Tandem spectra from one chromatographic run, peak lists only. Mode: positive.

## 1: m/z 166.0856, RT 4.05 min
# Mass	norm. int.
166.0866	100.0
102.0555	69.2
149.0240	13.2
83.9216	2.7

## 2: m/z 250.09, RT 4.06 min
# Mass	norm. int.
241.9879	100.0
137.0462	78.8
232.0834	75.4
250.0931	69.5
98.9849	62.8
223.9774	31.1
135.0556	9.9
161.0970	7.9
212.8546	6.2
135.8602	5.5
67.9682	4.8
59.0499	4.3

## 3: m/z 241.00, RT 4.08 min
# Mass	norm. int.
241.0037	100.0
213.9932	28.8
232.0037	16.7
223.9774	14.2
139.9147	1.7
144.9535	1.6
174.0470	1.5
69.9683	1.3

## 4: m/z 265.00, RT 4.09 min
# Mass	norm. int.
241.9877	100.0
265.0038	82.3
223.9774	32.8
256.0036	29.2

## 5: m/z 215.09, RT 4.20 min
# Mass	norm. int.
116.1074	100.0
76.0765	54.5
215.0890	54.3
197.1292	5.3
74.0972	4.5
160.1335	4.0

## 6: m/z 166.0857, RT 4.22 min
# Mass	norm. int.
166.0866	100.0
149.0236	11.1
111.6741	1.7
78.5190	1.7
72.5549	1.5
75.2673	1.4
57.3787	1.4
68.8280	1.4

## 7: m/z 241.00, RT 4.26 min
# Mass	norm. int.
241.0037	100.0
213.9928	21.8
232.0037	17.6
223.9764	9.9
52.0113	0.9

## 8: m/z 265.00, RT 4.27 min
# Mass	norm. int.
241.9877	100.0
265.0037	82.9
223.9772	32.1
256.0033	29.7

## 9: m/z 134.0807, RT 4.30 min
# Mass	norm. int.
74.0609	100.0
56.0505	17.9
134.0814	12.6
116.0709	5.4

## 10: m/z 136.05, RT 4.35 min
# Mass	norm. int.
136.0508	100.0
94.0653	4.4
74.0610	3.6

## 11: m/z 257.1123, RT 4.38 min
# Mass	norm. int.
257.1135	100.0
125.0713	69.0
240.0862	13.3
123.1169	11.7
58.0662	9.1
163.0738	6.7
220.8083	6.4
69.9556	5.8
53.0229	4.8

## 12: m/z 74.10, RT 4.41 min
# Mass	norm. int.
74.0973	100.0
56.0505	13.9
71.5015	1.2

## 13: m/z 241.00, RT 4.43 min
# Mass	norm. int.
241.0039	100.0
213.9928	22.1
232.0037	18.0
223.9768	11.4
60.0455	1.5
54.9122	1.4

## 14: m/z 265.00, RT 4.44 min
# Mass	norm. int.
241.9877	100.0
265.0038	81.2
223.9771	33.8
256.0032	31.5
196.9662	4.1

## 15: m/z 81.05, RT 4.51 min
# Mass	norm. int.
54.0349	100.0
65.9944	4.0
53.0396	3.6
52.0191	3.6
79.0551	3.0

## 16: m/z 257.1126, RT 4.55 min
# Mass	norm. int.
257.1136	100.0
58.0661	38.5
125.0709	28.2
240.0877	13.8
123.1172	11.0
112.0513	6.5
108.0451	6.0
82.0662	3.5
50.0103	2.3
64.0252	2.2

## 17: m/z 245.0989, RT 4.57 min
# Mass	norm. int.
245.0992	100.0
86.0971	25.1
55.9616	4.3

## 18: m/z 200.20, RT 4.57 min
# Mass	norm. int.
200.2011	100.0
74.0973	78.5
100.0764	22.5
69.0707	5.3
85.1019	4.7

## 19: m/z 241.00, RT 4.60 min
# Mass	norm. int.
241.0035	100.0
213.9925	19.1
232.0034	18.6
223.9773	14.1
147.0377	2.6
176.8300	2.3
61.0205	2.3

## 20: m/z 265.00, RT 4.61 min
# Mass	norm. int.
241.9876	100.0
265.0035	91.8
223.9770	34.8
256.0031	32.0

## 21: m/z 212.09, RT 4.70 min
# Mass	norm. int.
153.0268	100.0
88.0763	23.8
193.1346	17.6
109.9494	13.4
196.0332	13.2
66.0214	11.4

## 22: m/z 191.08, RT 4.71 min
# Mass	norm. int.
61.0406	100.0
88.0400	67.6
149.0236	42.3
131.0454	24.4
150.0272	7.7

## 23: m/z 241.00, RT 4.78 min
# Mass	norm. int.
241.0037	100.0
213.9929	26.6
232.0034	16.6
223.9775	11.3
60.0453	1.8
159.0949	1.8
89.8964	1.7

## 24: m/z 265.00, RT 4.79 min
# Mass	norm. int.
241.9876	100.0
265.0036	92.1
223.9772	36.2
256.0031	35.2
196.9655	3.2

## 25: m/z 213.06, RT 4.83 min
# Mass	norm. int.
213.0592	100.0
88.0765	77.4
153.0272	66.4
69.9701	16.5
90.0925	12.7

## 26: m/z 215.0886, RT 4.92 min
# Mass	norm. int.
215.0892	100.0
74.0972	16.0
116.1077	5.6
104.0709	2.3

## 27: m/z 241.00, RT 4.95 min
# Mass	norm. int.
241.0034	100.0
213.9926	24.0
232.0038	14.8
223.9767	6.2
226.9230	3.9
212.8269	3.7
176.8487	3.4
69.0347	2.8
66.0739	2.8

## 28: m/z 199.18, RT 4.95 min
# Mass	norm. int.
74.0973	100.0
199.1808	41.5
100.0763	33.1
69.0707	14.7
111.1174	13.7
58.0661	3.6
83.0863	3.5
142.0867	3.2

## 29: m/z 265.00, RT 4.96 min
# Mass	norm. int.
241.9878	100.0
265.0039	88.5
256.0032	35.1
223.9772	30.5

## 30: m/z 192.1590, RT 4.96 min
# Mass	norm. int.
192.1595	100.0
174.1491	56.3
156.1384	14.9
98.0972	7.3
59.0502	5.7
175.1511	3.9
105.0350	3.6
75.0301	3.0

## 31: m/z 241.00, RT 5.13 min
# Mass	norm. int.
241.0036	100.0
213.9926	21.5
222.0771	21.2
165.0546	18.4
232.0030	18.0
223.9773	5.9
223.0802	5.6
134.0275	4.2
60.0454	3.5
119.0493	3.1
53.9213	2.3

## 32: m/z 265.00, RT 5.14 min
# Mass	norm. int.
241.9875	100.0
265.0036	79.8
223.9771	37.5
256.0033	27.3

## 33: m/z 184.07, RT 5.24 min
# Mass	norm. int.
102.0919	100.0
101.0603	10.5
165.0581	4.9
83.0499	4.8

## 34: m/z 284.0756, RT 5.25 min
# Mass	norm. int.
284.0764	100.0
121.0287	25.2
114.9615	14.3
248.0539	10.9
155.9276	7.8
92.9833	7.6
54.9494	7.0
98.8652	6.6
68.9718	6.3

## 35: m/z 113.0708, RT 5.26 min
# Mass	norm. int.
113.0714	100.0
71.0612	63.6
96.0688	44.0
95.0610	14.1
68.0503	2.9

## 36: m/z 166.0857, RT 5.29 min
# Mass	norm. int.
166.0865	100.0
101.0603	13.5
83.0499	10.2
84.0814	2.7
149.0237	2.6
71.0500	2.6
121.0887	2.5
148.0508	2.4
102.0637	1.3
55.0551	1.1
148.0752	0.7
84.0532	0.7
107.0862	0.7
94.0452	0.6

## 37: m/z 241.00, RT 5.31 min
# Mass	norm. int.
241.0039	100.0
213.9928	25.0
232.0035	17.0
223.9768	12.6
60.0454	4.0
94.9473	1.5
60.0590	1.5

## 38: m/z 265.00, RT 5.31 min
# Mass	norm. int.
241.9877	100.0
265.0037	82.9
223.9770	32.6
256.0034	25.2

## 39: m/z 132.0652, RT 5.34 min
# Mass	norm. int.
60.0454	100.0
132.0660	29.5
73.0293	14.4
86.0974	10.3
72.0454	10.3
114.0555	9.5
68.0505	6.3
58.0662	5.7
86.0608	5.7
85.0292	4.6
84.0452	4.4
57.0345	3.2
96.0450	3.1

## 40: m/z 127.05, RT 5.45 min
# Mass	norm. int.
127.0504	100.0
109.0400	6.9
84.0449	6.4
70.0295	5.6
100.0397	5.0
83.0611	4.5
109.0763	3.7
81.0455	3.5
108.0560	2.7
82.0658	2.0
81.0344	1.2
72.0451	1.2
69.0345	1.0
109.0286	1.0

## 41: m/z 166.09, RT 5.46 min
# Mass	norm. int.
166.0867	100.0
149.0464	8.8
128.0460	8.7
149.0235	6.3
107.0860	3.4
148.0510	3.3
84.0815	2.8
121.0887	2.7

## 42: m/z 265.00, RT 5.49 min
# Mass	norm. int.
241.9876	100.0
265.0037	97.6
223.9773	51.5
256.0034	31.8
237.9942	3.3

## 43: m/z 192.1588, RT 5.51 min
# Mass	norm. int.
192.1597	100.0
174.1490	45.7
156.1383	14.7
107.9673	11.5
98.0971	9.0
116.1076	8.3
132.0656	2.9
123.0445	2.4
107.0849	2.0

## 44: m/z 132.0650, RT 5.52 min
# Mass	norm. int.
60.0453	100.0
132.0657	32.0
73.0292	12.9
114.0553	9.8
72.0452	7.0
68.0503	6.1
86.0607	5.9
85.0291	5.8
84.0452	4.2
58.0661	3.4
96.0450	3.3

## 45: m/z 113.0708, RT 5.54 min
# Mass	norm. int.
95.0610	100.0
113.0714	54.3
68.0504	13.0
96.0642	3.2

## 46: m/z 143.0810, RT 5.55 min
# Mass	norm. int.
143.0816	100.0
72.0452	17.6
99.0561	10.4
125.0713	7.6
60.0453	6.1
56.0504	3.5
83.0863	3.3
83.0610	3.2
97.0290	3.0
97.0654	2.8
55.0551	2.7
126.0792	2.4
84.0451	2.1
84.0812	2.0

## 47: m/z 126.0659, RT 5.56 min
# Mass	norm. int.
126.0665	100.0
84.0451	6.2
109.0401	4.7
83.0612	3.4
70.0295	2.0
108.0561	1.8
81.0455	1.4
109.0764	1.3
111.0209	1.2
81.0343	1.0
69.0343	0.5

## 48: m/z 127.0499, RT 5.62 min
# Mass	norm. int.
127.0505	100.0
84.0451	36.4
72.0452	7.0
70.0295	4.4
109.0763	4.2
81.0343	2.6
109.0398	2.6
82.0658	2.0
69.0343	1.9
81.0453	1.2
99.0446	1.1
83.0612	1.1
56.0505	1.1

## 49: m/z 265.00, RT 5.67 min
# Mass	norm. int.
241.9878	100.0
265.0038	93.5
223.9772	60.8
256.0033	26.7
196.9668	3.1

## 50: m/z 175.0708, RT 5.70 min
# Mass	norm. int.
84.0451	100.0
98.0607	21.4
114.0555	18.9
127.0506	18.2
100.0401	14.7
157.0607	14.4
87.0448	13.4
98.9849	13.2
126.0550	7.1
60.0453	6.7
96.0449	3.5
132.0662	3.5
85.0290	3.4
69.0344	3.3

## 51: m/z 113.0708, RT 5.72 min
# Mass	norm. int.
95.0610	100.0
113.0714	58.8
68.0504	10.6
96.0641	3.5

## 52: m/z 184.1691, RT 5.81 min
# Mass	norm. int.
128.1073	100.0
102.0919	76.2
184.1699	21.6
72.0452	10.9
104.1077	5.2
129.1110	3.4

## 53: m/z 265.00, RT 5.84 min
# Mass	norm. int.
241.9878	100.0
265.0039	91.0
223.9772	54.3
256.0036	28.4

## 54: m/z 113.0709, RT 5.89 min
# Mass	norm. int.
95.0610	100.0
113.0714	53.7
68.0504	15.2

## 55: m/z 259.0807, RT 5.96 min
# Mass	norm. int.
97.0291	100.0
69.0344	43.8
127.0394	13.3
85.0291	8.1
81.0344	4.8
145.0499	4.0
134.0602	4.0
98.0326	3.6
109.0292	3.6
99.0446	3.3
153.1277	3.3

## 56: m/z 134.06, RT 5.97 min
# Mass	norm. int.
134.0603	100.0
106.0658	35.1
91.0549	23.5
79.0550	15.5
116.0499	14.8
73.0293	11.2
93.0707	10.1
57.0346	8.0
55.0190	6.9
69.0344	6.6
107.0860	5.4
105.0703	5.3
85.0292	4.8
61.0294	4.0

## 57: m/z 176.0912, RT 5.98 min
# Mass	norm. int.
98.0607	100.0
87.0448	61.6
126.0554	34.7
176.0921	20.3
90.0557	18.8
145.0288	16.1
158.0814	12.8
116.0711	8.9
149.0239	5.4
69.0343	3.4
99.0638	3.3
98.9848	3.2
130.0503	3.1

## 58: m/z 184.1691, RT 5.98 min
# Mass	norm. int.
102.0920	100.0
128.1074	70.5
184.1700	31.1
72.0452	9.0
104.1077	4.9

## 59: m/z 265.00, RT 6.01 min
# Mass	norm. int.
241.9877	100.0
265.0038	96.5
223.9772	54.8
256.0036	28.3
196.9668	3.7

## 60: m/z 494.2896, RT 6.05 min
# Mass	norm. int.
152.0709	100.0
134.0603	87.9
494.2921	13.2
153.0744	3.6
135.0639	3.6

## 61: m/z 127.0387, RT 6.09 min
# Mass	norm. int.
81.0343	100.0
69.0344	64.4
97.0291	64.0
127.0394	61.2
109.0290	54.0
53.0397	23.7
71.0501	23.5
99.0447	22.4
85.0292	13.8
83.0136	12.0
55.0189	11.3
98.0608	6.3
82.0660	6.2
57.0346	6.1

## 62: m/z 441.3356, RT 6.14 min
# Mass	norm. int.
441.3364	100.0
203.1435	92.3
199.1483	62.3
423.3273	59.3
223.1696	53.9
205.1590	51.3
187.1484	49.4
175.1485	42.2
95.0862	36.7
185.1322	35.9
119.0861	31.1
107.0861	26.0
145.1015	25.1
173.1324	24.0

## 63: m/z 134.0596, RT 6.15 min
# Mass	norm. int.
134.0603	100.0
106.0657	33.3
91.0549	24.5
79.0550	14.4
116.0499	11.3
73.0293	9.8
57.0345	9.5
93.0705	9.4
69.0344	7.2
55.0189	6.1
107.0860	5.8
105.0704	4.8
85.0290	3.7
61.0294	3.4

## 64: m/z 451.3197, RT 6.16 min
# Mass	norm. int.
451.3217	100.0
205.1586	79.7
147.1169	60.4
213.1270	33.7
187.1487	32.0
107.0861	25.5
433.3087	25.1
109.1016	22.9
133.1015	21.8
149.1329	21.0
185.1328	20.9
145.1015	20.0
134.0604	20.0
231.1386	18.4

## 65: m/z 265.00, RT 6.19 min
# Mass	norm. int.
241.9877	100.0
265.0037	89.3
223.9772	55.8
256.0034	27.6
196.9662	3.8

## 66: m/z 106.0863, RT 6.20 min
# Mass	norm. int.
106.0868	100.0
58.0661	99.3
89.0842	12.7
88.0764	9.3

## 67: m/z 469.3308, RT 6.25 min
# Mass	norm. int.
469.3324	100.0
205.1591	61.5
223.1695	58.5
231.1386	37.3
187.1484	37.3
213.1279	30.6
451.3211	19.8
147.1171	19.2
175.1489	18.4
145.1017	15.5
159.1171	14.7
133.1015	14.4
203.1431	13.9
119.0857	13.7

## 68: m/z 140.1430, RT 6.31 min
# Mass	norm. int.
58.0661	100.0
140.1436	18.8

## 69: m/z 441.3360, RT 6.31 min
# Mass	norm. int.
441.3372	100.0
203.1433	67.9
205.1591	64.2
199.1484	61.0
423.3266	60.9
187.1487	44.7
223.1696	40.4
175.1483	40.2
185.1329	37.2
95.0863	31.4
119.0860	27.7
173.1326	27.6
145.1015	19.1
147.1170	18.8

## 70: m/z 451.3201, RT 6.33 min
# Mass	norm. int.
451.3214	100.0
205.1590	84.5
147.1170	44.4
231.1387	30.3
213.1278	27.4
433.3117	26.1
95.0862	24.5
145.1017	24.2
187.1484	23.6
185.1329	22.4
175.1491	20.8
119.0861	17.8
203.1436	17.7
149.1328	17.6

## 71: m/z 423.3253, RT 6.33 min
# Mass	norm. int.
423.3268	100.0
199.1483	21.7
205.1590	18.5
147.1172	16.9
119.0859	15.2
203.1438	14.8
185.1330	14.5
405.3156	13.8
95.0862	13.7
173.1328	13.1
175.1488	13.0
187.1490	12.9
133.1016	12.6
145.1015	11.2

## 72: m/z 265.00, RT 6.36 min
# Mass	norm. int.
241.9878	100.0
265.0039	79.7
223.9773	41.6
256.0039	24.8
102.1283	4.3

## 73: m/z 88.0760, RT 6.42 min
# Mass	norm. int.
88.0764	100.0
70.0660	25.6
58.0661	18.4
72.0452	1.5

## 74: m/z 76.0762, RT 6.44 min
# Mass	norm. int.
58.0661	100.0
59.0739	81.7
76.0765	42.9

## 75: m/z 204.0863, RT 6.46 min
# Mass	norm. int.
144.0659	100.0
126.0553	48.2
60.0454	31.2
97.0291	29.9
149.0235	16.1
204.0874	12.8
168.0659	12.8
156.0658	12.7
85.0292	7.2
186.0765	5.7
98.0607	5.4
127.0394	4.5
62.0610	4.0

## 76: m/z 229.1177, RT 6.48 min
# Mass	norm. int.
229.1185	100.0
72.0817	24.1
142.0862	6.2
70.0662	3.2
184.1703	1.5
60.0818	1.2
134.0602	1.1
116.0713	1.1
58.0663	1.1
83.0864	0.9
211.1090	0.9
141.9693	0.9
165.1028	0.9
196.0467	0.8

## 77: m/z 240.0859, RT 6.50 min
# Mass	norm. int.
104.0348	100.0
119.0495	55.9
107.0496	54.8
97.0290	37.5
147.0443	36.6
69.0344	33.2
137.0601	32.6
91.0550	22.1
60.0453	21.6
151.0630	20.3
232.0037	19.6
213.9927	17.1
223.9774	15.9
240.0869	15.5

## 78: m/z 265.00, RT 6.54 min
# Mass	norm. int.
241.9876	100.0
265.0037	91.3
223.9772	50.5
256.0031	30.9

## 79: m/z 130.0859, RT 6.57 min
# Mass	norm. int.
84.0815	100.0
130.0865	51.0
57.0709	11.2
71.0864	8.7
85.0848	3.5

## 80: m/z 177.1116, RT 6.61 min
# Mass	norm. int.
57.0709	100.0
85.0655	91.9
159.1018	22.3
103.0760	11.0
57.0345	7.1
149.0238	5.7
88.0222	5.6
58.0742	3.2
86.0688	3.1

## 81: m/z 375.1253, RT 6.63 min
# Mass	norm. int.
375.1267	100.0
199.0943	21.7
255.2325	2.1
69.9664	2.1
370.9359	2.0
64.9802	1.7
70.9435	1.6
73.8949	1.5

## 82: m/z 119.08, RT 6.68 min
# Mass	norm. int.
58.0662	100.0
59.0739	89.5
60.0772	8.0

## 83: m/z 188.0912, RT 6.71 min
# Mass	norm. int.
170.0814	100.0
84.0452	54.3
88.0222	21.2
142.0864	15.7
188.0920	11.0
124.0760	9.2
171.0842	4.9
96.0814	4.1

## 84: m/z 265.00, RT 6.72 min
# Mass	norm. int.
241.9878	100.0
265.0038	81.4
223.9773	39.2
256.0034	26.6
196.9664	3.1

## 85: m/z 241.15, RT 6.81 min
# Mass	norm. int.
213.9926	100.0
232.0034	89.8
60.0454	51.5
223.9767	42.3
210.1153	7.2

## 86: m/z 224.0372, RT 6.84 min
# Mass	norm. int.
224.0380	100.0
120.0449	76.1
178.0322	34.1
69.0708	21.9
118.0869	4.3
192.0664	3.9
207.0681	3.8
121.0479	2.7
58.9960	2.3
120.9958	2.3

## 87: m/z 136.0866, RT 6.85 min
# Mass	norm. int.
95.0611	100.0
136.0871	34.8
107.0610	6.3
82.0532	5.2
119.0609	4.8
69.0457	4.8
109.0765	4.4
68.0506	3.3

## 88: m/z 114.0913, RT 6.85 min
# Mass	norm. int.
114.0919	100.0
83.0863	39.2
55.0553	10.5
68.0504	10.5
95.0611	8.9
79.0551	7.4
69.0709	5.6
96.0815	4.4
72.0452	3.4
86.0609	1.8
55.0188	1.2

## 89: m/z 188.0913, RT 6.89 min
# Mass	norm. int.
170.0816	100.0
84.0452	55.1
88.0223	19.0
142.0865	13.5
188.0919	12.8
124.0760	9.4
96.0813	5.2
171.0848	4.3

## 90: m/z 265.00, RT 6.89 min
# Mass	norm. int.
241.9878	100.0
265.0038	86.5
223.9772	32.0
256.0035	25.1

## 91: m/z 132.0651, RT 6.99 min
# Mass	norm. int.
60.0453	100.0
132.0655	31.6
86.0972	13.6
73.0292	13.4
114.0551	12.2
72.0452	10.3
86.0608	7.2
85.0289	6.2
68.0504	3.6

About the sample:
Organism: Microbacterium_sp
MS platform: Q Exactive
Preparation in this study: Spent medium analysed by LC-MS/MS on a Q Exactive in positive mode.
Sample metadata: material: spent medium; strain: URHA0036; treatment: bacterial isolate incubation in plant exudates; method: Q Exactive, positive mode, LC-MS/MS
Data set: Avena isolates exudates uptake
